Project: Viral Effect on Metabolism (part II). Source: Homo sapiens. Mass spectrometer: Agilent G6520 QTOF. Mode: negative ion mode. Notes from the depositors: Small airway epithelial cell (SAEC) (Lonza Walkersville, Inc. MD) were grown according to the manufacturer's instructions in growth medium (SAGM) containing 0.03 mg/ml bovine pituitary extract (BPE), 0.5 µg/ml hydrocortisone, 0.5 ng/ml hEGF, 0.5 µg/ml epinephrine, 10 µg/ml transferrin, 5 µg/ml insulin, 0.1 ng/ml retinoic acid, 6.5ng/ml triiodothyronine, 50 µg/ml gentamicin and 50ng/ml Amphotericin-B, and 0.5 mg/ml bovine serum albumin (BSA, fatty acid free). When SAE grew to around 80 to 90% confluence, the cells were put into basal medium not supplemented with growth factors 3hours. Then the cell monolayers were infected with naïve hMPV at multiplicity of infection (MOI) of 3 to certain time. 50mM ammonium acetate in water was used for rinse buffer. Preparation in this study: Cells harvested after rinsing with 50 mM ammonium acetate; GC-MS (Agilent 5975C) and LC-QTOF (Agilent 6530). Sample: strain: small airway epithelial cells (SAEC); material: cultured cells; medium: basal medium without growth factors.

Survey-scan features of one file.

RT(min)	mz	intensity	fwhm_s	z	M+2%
5.06	351.095	1.4e3	85	-	-
5.08	205.053	1.9e3	87	-	-
5.08	205.085	1.8e3	13	-	-
5.08	423.099	1.7e3	8	-	-
5.08	344.983	1.6e3	39	-	-
5.08	217.024	1.5e3	19	-	-
5.08	289.074	1.2e3	8	-	-
5.09	1169.711	1.7e3	25	-	-
5.09	390.143	1.0e3	14	-	-
5.11	794.948	2.2e3	215	-	-
5.11	263.044	2.0e3	41	-	-
5.11	311.169	1.2e3	10	-	-
5.11	188.037	1.1e3	37	-	-
5.13	870.620	3.3e3	18	1	-
5.13	429.164	2.8e3	25	-	-
5.13	171.008	1.5e3	14	-	-
5.13	265.044	1.2e3	20	-	-
5.13	416.155	1.2e3	15	-	-
5.13	257.043	1.2e3	14	-	-
5.13	316.109	1.1e3	9	-	-
5.13	307.113	1.0e3	8	-	-
5.14	644.958	1.8e3	232	-	-
5.14	248.049	1.7e3	25	-	-
5.14	316.114	1.1e3	25	-	-
5.14	407.172	9.9e2	15	-	-
5.16	241.039	3.1e3	29	-	-
5.16	868.604	2.3e3	17	1	-
5.16	142.066	1.6e3	25	-	-
5.16	119.135	1.3e3	39	-	-
5.16	234.047	1.1e3	58	-	-
5.18	330.980	2.6e3	125	-	-
5.18	866.590	2.1e3	18	1	-
5.18	844.946	2.1e3	224	1	-
5.18	341.029	1.6e3	33	-	-
5.18	863.562	1.1e3	20	-	-
5.19	694.955	1.8e3	229	-	-
5.19	864.571	1.6e3	19	1	-
5.19	881.023	1.3e3	160	-	-
5.19	316.062	1.1e3	22	-	-
5.21	327.017	1.3e3	36	-	-
